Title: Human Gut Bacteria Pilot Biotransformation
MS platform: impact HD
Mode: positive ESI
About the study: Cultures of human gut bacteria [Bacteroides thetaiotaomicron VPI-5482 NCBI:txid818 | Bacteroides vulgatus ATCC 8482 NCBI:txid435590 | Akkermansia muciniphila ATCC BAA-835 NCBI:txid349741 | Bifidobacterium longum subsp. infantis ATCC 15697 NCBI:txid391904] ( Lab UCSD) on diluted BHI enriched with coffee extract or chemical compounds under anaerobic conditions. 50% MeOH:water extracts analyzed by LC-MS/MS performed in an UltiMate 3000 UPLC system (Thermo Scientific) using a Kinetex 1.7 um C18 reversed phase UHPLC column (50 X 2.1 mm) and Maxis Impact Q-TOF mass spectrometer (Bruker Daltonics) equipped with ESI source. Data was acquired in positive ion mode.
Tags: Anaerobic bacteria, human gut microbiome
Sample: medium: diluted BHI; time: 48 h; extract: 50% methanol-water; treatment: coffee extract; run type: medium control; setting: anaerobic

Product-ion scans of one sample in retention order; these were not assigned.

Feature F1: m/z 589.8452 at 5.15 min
DOMINANT [> 60 %] at m/z 105.0219.
MINOR [5–25 %] at m/z 89.0069 106.0248 131.0443 133.0441 144.0385 147.0401 177.0786 225.1013 269.1323.
TRACE [≤ 5 %] at m/z 121.0197 149.0570 166.0559 209.1003 221.1112 251.1200 373.2043 548.7977.

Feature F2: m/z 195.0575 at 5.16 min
DOMINANT [> 60 %] at m/z 138.0257.
MAJOR [25–60 %] at m/z 195.0581.
MINOR [5–25 %] at m/z 83.0077 110.0243 123.0003 139.0281.
TRACE [≤ 5 %] at m/z 68.9863 108.9933 111.0301 150.9289.

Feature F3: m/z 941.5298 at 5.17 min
DOMINANT [> 60 %] at m/z 941.5306.
TRACE [≤ 5 %] at m/z 89.0065 105.0215 106.0264 121.0199 131.0433 133.0455 147.0411 149.0571 175.0620 177.0791 178.0810 225.1023 226.1054 251.1213 373.2026 937.5824 938.5862.

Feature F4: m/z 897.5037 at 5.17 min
DOMINANT [> 60 %] at m/z 897.5035.
TRACE [≤ 5 %] at m/z 89.0080 105.0219 121.0215 131.0442 133.0448 134.0484 147.0404 177.0791 178.0858 225.1003 226.1050 270.1342 373.2041 877.5406 893.5536 894.5523.

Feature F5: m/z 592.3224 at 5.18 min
DOMINANT [> 60 %] at m/z 592.3224.
MAJOR [25–60 %] at m/z 105.0217.
MINOR [5–25 %] at m/z 106.0241 589.3134 590.3185.
TRACE [≤ 5 %] at m/z 89.0060 119.0414 133.0423 144.0383 166.0537 177.0794 225.1028 371.1538 373.2044 375.1903 548.2903 548.7934 569.3131.

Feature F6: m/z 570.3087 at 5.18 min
DOMINANT [> 60 %] at m/z 570.3087.
MAJOR [25–60 %] at m/z 105.0213.
MINOR [5–25 %] at m/z 133.0445 526.2811.
TRACE [≤ 5 %] at m/z 89.0073 106.0254 121.0195 147.0465 177.0872 195.0620 225.1023 230.0892 287.1291 373.2049 468.2401 527.2830 567.2989 567.8021.

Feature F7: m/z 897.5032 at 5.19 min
DOMINANT [> 60 %] at m/z 897.5032.
TRACE [≤ 5 %] at m/z 89.0064 105.0221 106.0247 121.0227 133.0441 134.0477 147.0421 177.0791 225.0997 226.1064 373.2029 893.5517 894.5590.

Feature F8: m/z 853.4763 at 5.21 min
DOMINANT [> 60 %] at m/z 853.4760.
TRACE [≤ 5 %] at m/z 89.0080 105.0216 106.0255 133.0448 177.0780 225.1009 226.1057 269.1337 373.2077 374.2083 850.5214.

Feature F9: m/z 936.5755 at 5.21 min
DOMINANT [> 60 %] at m/z 105.0214 133.0445 225.1008.
MAJOR [25–60 %] at m/z 89.0073 177.0792 269.1320 373.2041 853.4752 936.5730.
MINOR [5–25 %] at m/z 131.0414 147.0418 175.0644 221.1117 251.1194 329.1739 374.2090 854.4846 919.5580.

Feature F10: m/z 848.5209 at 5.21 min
DOMINANT [> 60 %] at m/z 105.0214 133.0444 225.1017.
MAJOR [25–60 %] at m/z 89.0072 177.0792 373.2046 848.5198.
MINOR [5–25 %] at m/z 121.0215 131.0416 147.0410 149.0571 221.1111 226.1065 251.1217 269.1320 329.1744 765.4222 831.4937.

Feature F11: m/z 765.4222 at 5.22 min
DOMINANT [> 60 %] at m/z 765.4222.
TRACE [≤ 5 %] at m/z 89.0069 105.0212 133.0448 225.1013.

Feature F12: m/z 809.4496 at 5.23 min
DOMINANT [> 60 %] at m/z 809.4487.
TRACE [≤ 5 %] at m/z 89.0065 105.0217 106.0251 131.0439 133.0435 177.0796 225.1019 226.1063 806.5002.

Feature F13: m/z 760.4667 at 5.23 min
DOMINANT [> 60 %] at m/z 105.0218 133.0442 225.1013.
MAJOR [25–60 %] at m/z 89.0069 177.0784 269.1342 373.2046.
MINOR [5–25 %] at m/z 106.0250 121.0202 131.0434 147.0414 149.0568 223.0854 226.1046 251.1196 639.3738 743.4376 760.4673.

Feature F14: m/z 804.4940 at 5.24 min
DOMINANT [> 60 %] at m/z 105.0218 133.0446 225.1006.
MAJOR [25–60 %] at m/z 89.0074 177.0794 373.2048.
MINOR [5–25 %] at m/z 121.0215 131.0428 147.0420 149.0565 226.1057 251.1193 269.1343 329.1723 374.2106 683.4030 721.3940 804.4900.

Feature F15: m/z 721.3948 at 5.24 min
DOMINANT [> 60 %] at m/z 721.3952.
TRACE [≤ 5 %] at m/z 105.0217 106.0249 133.0439 226.1049 385.1692.

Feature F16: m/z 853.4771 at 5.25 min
DOMINANT [> 60 %] at m/z 853.4766.
TRACE [≤ 5 %] at m/z 89.0062 105.0215 106.0252 121.0216 131.0423 133.0447 134.0478 177.0794 223.0865 225.1009 226.1050 269.1349 313.1609 374.2087 385.1717 428.2075 643.3197.

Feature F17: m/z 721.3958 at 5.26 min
DOMINANT [> 60 %] at m/z 721.3933.
MINOR [5–25 %] at m/z 385.1666.
TRACE [≤ 5 %] at m/z 89.0111 105.0205 121.0210 133.0449 147.0423 177.0759 217.0516 221.1106 225.1004 228.9588 270.1394 379.1785 386.1718 490.1760 596.3560.

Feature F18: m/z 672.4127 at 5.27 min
DOMINANT [> 60 %] at m/z 105.0214.
MAJOR [25–60 %] at m/z 133.0441 225.1000.
MINOR [5–25 %] at m/z 89.0086 106.0259 147.0427 149.0576 165.0550 177.0787 223.0841 226.1038 269.1302 373.2054 375.2070 385.1685 447.2516 551.3185 669.4160.

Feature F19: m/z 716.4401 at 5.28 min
DOMINANT [> 60 %] at m/z 105.0218 133.0446.
MAJOR [25–60 %] at m/z 147.0420 177.0801 225.1022 269.1320.
MINOR [5–25 %] at m/z 89.0073 121.0202 131.0427 149.0561 209.0896 226.1042 251.1215 373.2091 385.1668 595.3502 713.4204 716.4494.

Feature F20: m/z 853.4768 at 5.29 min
DOMINANT [> 60 %] at m/z 853.4764.
TRACE [≤ 5 %] at m/z 89.0071 105.0220 106.0253 121.0194 133.0445 147.0412 149.0559 177.0809 221.1105 225.1059 247.1797 253.1328 373.2076 374.2104 385.1729 643.3298 850.5300.

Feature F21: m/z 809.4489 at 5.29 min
DOMINANT [> 60 %] at m/z 809.4495.
TRACE [≤ 5 %] at m/z 89.0070 105.0197 106.0273 131.0273 133.0437 147.0385 165.0542 177.0502 177.0813 178.0868 225.0977 226.1050 247.1809 385.1675 388.1684 806.4971.

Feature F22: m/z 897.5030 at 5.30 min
DOMINANT [> 60 %] at m/z 897.5036.
MINOR [5–25 %] at m/z 133.0445 291.2144.
TRACE [≤ 5 %] at m/z 89.0067 105.0228 121.0229 134.0530 165.0565 177.0768 221.1162 225.1003 226.1048 228.9570 247.1836 254.1245 373.2078 385.1718 747.3860.

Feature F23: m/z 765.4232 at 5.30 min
DOMINANT [> 60 %] at m/z 765.4237.
TRACE [≤ 5 %] at m/z 89.0068 105.0237 106.0269 131.0279 133.0445 177.0794 225.1032 226.1015 247.1828 291.2107 385.1651 749.5178.

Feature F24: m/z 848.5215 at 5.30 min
DOMINANT [> 60 %] at m/z 89.0072 105.0220 133.0448 225.0999.
MAJOR [25–60 %] at m/z 177.0795 373.2070 848.5184.
MINOR [5–25 %] at m/z 121.0183 131.0444 223.0849 226.1048 251.1187 269.1361 313.1623 329.1745 374.2118 765.4253 831.4836.

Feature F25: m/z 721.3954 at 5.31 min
DOMINANT [> 60 %] at m/z 721.3959.
TRACE [≤ 5 %] at m/z 89.0080 105.0251 133.0448 149.0573 165.0573 177.0787 226.1050 228.9574 247.1816 271.1260 291.2157 292.2180 335.2415 385.1652 579.3465 705.4860 706.4835.

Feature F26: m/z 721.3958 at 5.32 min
DOMINANT [> 60 %] at m/z 721.3945.
MINOR [5–25 %] at m/z 133.0443 247.1826 291.2130.
TRACE [≤ 5 %] at m/z 86.9913 89.0068 105.0207 131.0269 165.0591 177.0781 191.0784 225.0995 228.9611 248.1840 273.2012 292.2179 385.1721 705.4935.

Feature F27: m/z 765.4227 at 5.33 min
DOMINANT [> 60 %] at m/z 765.4223.
MINOR [5–25 %] at m/z 89.0065 133.0446 177.0797 247.1821 291.2143 749.5057.
TRACE [≤ 5 %] at m/z 105.0204 121.0219 131.0282 149.0561 165.0568 211.1080 221.1115 248.1877 292.2217 385.1675 683.4360.

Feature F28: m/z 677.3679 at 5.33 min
DOMINANT [> 60 %] at m/z 677.3692.
MINOR [5–25 %] at m/z 133.0447 247.1830 291.2122.
TRACE [≤ 5 %] at m/z 89.0065 147.0430 175.0010 177.0791 209.0890 221.1127 226.1012 248.1876 273.2074 292.2027 365.1223 661.4542 662.4586 675.3927.

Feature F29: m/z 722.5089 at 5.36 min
DOMINANT [> 60 %] at m/z 133.0446 247.1826 291.2132.
MAJOR [25–60 %] at m/z 89.0068 177.0798 292.2145 639.4110 722.5117.
MINOR [5–25 %] at m/z 121.0230 134.0495 147.0436 165.0552 209.0899 221.1118 273.2007 385.1665 705.4780 706.4952.

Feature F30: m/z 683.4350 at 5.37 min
DOMINANT [> 60 %] at m/z 683.4359.
TRACE [≤ 5 %] at m/z 133.0451 228.9588 230.0854 248.1802 291.2126 292.2152 519.2546 663.4419.

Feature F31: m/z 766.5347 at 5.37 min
DOMINANT [> 60 %] at m/z 133.0437 291.2122.
MAJOR [25–60 %] at m/z 89.0066 177.0803 247.1821 683.4302 766.5359.
MINOR [5–25 %] at m/z 86.9915 147.0429 165.0557 175.0629 221.1094 273.2037 292.2180 335.2433 684.4338 749.5041 750.5209.

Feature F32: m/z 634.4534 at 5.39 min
DOMINANT [> 60 %] at m/z 133.0441 247.1840 291.2130.
MAJOR [25–60 %] at m/z 89.0068 177.0788 292.2145 617.4320.
MINOR [5–25 %] at m/z 85.0471 121.0204 134.0480 147.0403 165.0555 209.0900 248.1861 335.2456 385.1655 551.3469 634.4547.

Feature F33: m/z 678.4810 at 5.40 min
DOMINANT [> 60 %] at m/z 133.0440 247.1827 291.2136.
MAJOR [25–60 %] at m/z 89.0080 165.0557 177.0796 595.3755 678.4858.
MINOR [5–25 %] at m/z 104.9435 121.0216 176.0339 268.9767 292.2166 335.2451 366.1280 535.3012 596.3853 661.4583.

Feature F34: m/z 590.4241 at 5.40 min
DOMINANT [> 60 %] at m/z 133.0441 247.1819 291.2141.
MAJOR [25–60 %] at m/z 121.0205 147.0416 165.0548 177.0791 292.2172.
MINOR [5–25 %] at m/z 89.0094 193.0913 209.0889 248.1841 335.2458 447.2539 448.2552 507.3282 573.3926 574.4018.

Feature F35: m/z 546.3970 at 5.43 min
DOMINANT [> 60 %] at m/z 247.1834 291.2140.
MAJOR [25–60 %] at m/z 89.0081 121.0210 133.0452 177.0791 209.0885 385.1696.
MINOR [5–25 %] at m/z 107.9215 129.0607 149.0585 163.0719 186.9612 292.2209 316.9559 373.1543 463.2997 489.2381.

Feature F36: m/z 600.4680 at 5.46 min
DOMINANT [> 60 %] at m/z 519.2579.
MAJOR [25–60 %] at m/z 89.0080 133.0444 517.3692 520.2595.
MINOR [5–25 %] at m/z 128.9095 177.0784 221.1113 327.1829 371.2220 415.2464 416.2509 521.2612 597.3903 598.3278.
TRACE [≤ 5 %] at m/z 211.1181 518.3758 600.4767.

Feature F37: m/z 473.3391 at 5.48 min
DOMINANT [> 60 %] at m/z 473.3389.
MINOR [5–25 %] at m/z 251.0236 307.0921 363.1602.
TRACE [≤ 5 %] at m/z 128.9100 174.9888 305.1422 308.0962 364.1650 365.1663 419.2246.

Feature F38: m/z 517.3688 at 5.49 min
DOMINANT [> 60 %] at m/z 517.3669.
MINOR [5–25 %] at m/z 186.9623.
TRACE [≤ 5 %] at m/z 91.0042 104.9442 107.9198 128.9123 134.9608 154.9620 156.0416 251.0272 268.9795 307.0922 363.1620 514.8135.

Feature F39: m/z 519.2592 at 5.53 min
DOMINANT [> 60 %] at m/z 519.2572.
MAJOR [25–60 %] at m/z 517.3664.
TRACE [≤ 5 %] at m/z 104.9438 128.9094 186.9623 268.9759 307.0968 363.1630 419.2336.

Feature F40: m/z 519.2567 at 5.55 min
DOMINANT [> 60 %] at m/z 519.2574.
MINOR [5–25 %] at m/z 517.3666.
TRACE [≤ 5 %] at m/z 128.9159 134.9599 186.9629 251.0250 268.9778 363.1570 364.1628.

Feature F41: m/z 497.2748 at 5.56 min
DOMINANT [> 60 %] at m/z 497.2751.
MAJOR [25–60 %] at m/z 441.2097.
MINOR [5–25 %] at m/z 442.2132.
TRACE [≤ 5 %] at m/z 104.9452 186.9623 235.0264 252.0276 309.1078 364.1647 365.1670 366.1630 385.1379.

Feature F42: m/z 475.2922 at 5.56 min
DOMINANT [> 60 %] at m/z 251.0235 307.0925 363.1596 473.3390.
MINOR [5–25 %] at m/z 252.0257 308.0959 364.1650 419.2253.
TRACE [≤ 5 %] at m/z 104.9438 128.9133 147.0809 174.9812 253.0340 309.1868 420.2296.

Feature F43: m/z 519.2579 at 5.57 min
DOMINANT [> 60 %] at m/z 519.2572.
MINOR [5–25 %] at m/z 517.3680.
TRACE [≤ 5 %] at m/z 104.9435 128.9102 186.9634 307.0954 363.1646.

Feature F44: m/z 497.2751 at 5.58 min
DOMINANT [> 60 %] at m/z 497.2751.
MINOR [5–25 %] at m/z 441.2094 442.2110.
TRACE [≤ 5 %] at m/z 104.9434 195.0726 235.0360 252.0256 308.0948 309.1009 364.1692 365.1679 385.1438 421.2432 443.2078.

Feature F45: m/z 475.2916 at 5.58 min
DOMINANT [> 60 %] at m/z 251.0249 307.0925 363.1597 473.3394.
MINOR [5–25 %] at m/z 252.0265 308.0965 364.1645 419.2262.
TRACE [≤ 5 %] at m/z 174.9819 365.1651.

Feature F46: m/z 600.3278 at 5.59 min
DOMINANT [> 60 %] at m/z 519.2579.
MAJOR [25–60 %] at m/z 520.2608 600.3277.
MINOR [5–25 %] at m/z 105.0223.
TRACE [≤ 5 %] at m/z 521.2628 598.3359.

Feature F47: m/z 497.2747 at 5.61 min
DOMINANT [> 60 %] at m/z 497.2751.
MAJOR [25–60 %] at m/z 441.2118.
MINOR [5–25 %] at m/z 442.2118.
TRACE [≤ 5 %] at m/z 104.9455 128.9081 176.0349 186.9647 252.0268 253.0316 307.0982 308.1031 309.0997 310.1009 364.1611 365.1713 385.1428 443.2165 482.2501.

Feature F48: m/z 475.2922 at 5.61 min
DOMINANT [> 60 %] at m/z 251.0249 307.0930 363.1601.
MINOR [5–25 %] at m/z 252.0303 308.0969 364.1641 419.2273 473.3395.
TRACE [≤ 5 %] at m/z 147.0764 174.9847 269.0358 325.1031 365.1639 420.2318.

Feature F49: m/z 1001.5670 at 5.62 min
DOMINANT [> 60 %] at m/z 1001.5669.
MINOR [5–25 %] at m/z 133.0449.
TRACE [≤ 5 %] at m/z 89.0066 105.0226 106.0260 177.0805 178.0831 225.1033 251.1202 252.1271 253.1357 329.1742 330.1772 373.2045 477.2732 478.2768 997.6234 998.6124.

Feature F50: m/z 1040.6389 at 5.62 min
DOMINANT [> 60 %] at m/z 105.0218 133.0443 329.1759.
MAJOR [25–60 %] at m/z 89.0074 177.0789 225.1015 251.1202 1040.6421.
MINOR [5–25 %] at m/z 131.0424 134.0498 221.1115 253.1361 327.1591 330.1779 373.2048 477.2710 957.5483 958.5464.

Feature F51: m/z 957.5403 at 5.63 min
DOMINANT [> 60 %] at m/z 957.5410.
MINOR [5–25 %] at m/z 105.0213 133.0446.
TRACE [≤ 5 %] at m/z 89.0073 106.0248 131.0416 134.0481 177.0804 178.0834 221.1129 225.1000 251.1189 327.1602 329.1730 330.1774 953.5884 954.5913 955.6060.

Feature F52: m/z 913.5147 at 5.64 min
DOMINANT [> 60 %] at m/z 913.5138.
TRACE [≤ 5 %] at m/z 89.0071 105.0218 106.0242 133.0444 134.0471 177.0782 225.1017 226.1049 251.1187 252.1241 253.1369 271.1369 329.1732 330.1786 478.2780 909.5621 910.5519.

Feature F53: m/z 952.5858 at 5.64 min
DOMINANT [> 60 %] at m/z 105.0217 133.0444 329.1754.
MAJOR [25–60 %] at m/z 89.0071 177.0788 952.5857.
MINOR [5–25 %] at m/z 131.0425 221.1118 225.1012 251.1205 253.1344 269.1328 327.1595 330.1798 373.2050 477.2712 831.4885 935.5500.

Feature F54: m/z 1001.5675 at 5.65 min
DOMINANT [> 60 %] at m/z 1001.5683.
MINOR [5–25 %] at m/z 133.0441.
TRACE [≤ 5 %] at m/z 86.9917 89.0077 105.0207 106.0258 117.0425 177.0780 178.0807 221.1106 251.1232 252.1218 329.1746 330.1781 477.2784 478.2778 997.6315 998.6258.

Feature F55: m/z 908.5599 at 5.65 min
DOMINANT [> 60 %] at m/z 105.0218 133.0443 329.1747.
MAJOR [25–60 %] at m/z 89.0065 177.0794 225.1026 908.5559.
MINOR [5–25 %] at m/z 131.0407 221.1118 251.1204 253.1349 269.1333 327.1598 330.1769 373.2040 477.2733 787.4664 891.5344.

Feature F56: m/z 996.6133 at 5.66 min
DOMINANT [> 60 %] at m/z 105.0215 133.0450 329.1752.
MAJOR [25–60 %] at m/z 89.0071 177.0792 330.1794 373.2049 913.5093 996.6174.
MINOR [5–25 %] at m/z 131.0428 221.1124 225.1032 251.1224 253.1347 269.1342 477.2738 519.2518 914.5182.

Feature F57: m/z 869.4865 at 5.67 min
DOMINANT [> 60 %] at m/z 869.4870.
TRACE [≤ 5 %] at m/z 89.0076 105.0217 106.0258 133.0446 134.0482 177.0782 199.0650 225.1012 251.1231 252.1242 329.1765 330.1795 374.2087 866.5353.

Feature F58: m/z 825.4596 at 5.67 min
DOMINANT [> 60 %] at m/z 825.4601.
TRACE [≤ 5 %] at m/z 89.0075 105.0221 106.0249 133.0438 177.0784 199.0644 225.1004 251.1231 252.1255 330.1797 391.1845 519.2623.

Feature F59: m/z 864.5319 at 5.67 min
DOMINANT [> 60 %] at m/z 105.0219 133.0444.
MAJOR [25–60 %] at m/z 89.0074 177.0787 225.1026 329.1760 373.2047 864.5327.
MINOR [5–25 %] at m/z 131.0429 251.1214 253.1345 269.1313 327.1589 330.1789 477.2732 639.3729 743.4426 744.4473.

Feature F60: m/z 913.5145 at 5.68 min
DOMINANT [> 60 %] at m/z 913.5143.
MINOR [5–25 %] at m/z 105.0216 133.0437.
TRACE [≤ 5 %] at m/z 86.9903 89.0061 106.0256 177.0773 225.0999 226.1035 268.9758 271.1350 329.1828 330.1797 331.1802 463.2489 519.2636 788.4825 910.5697.
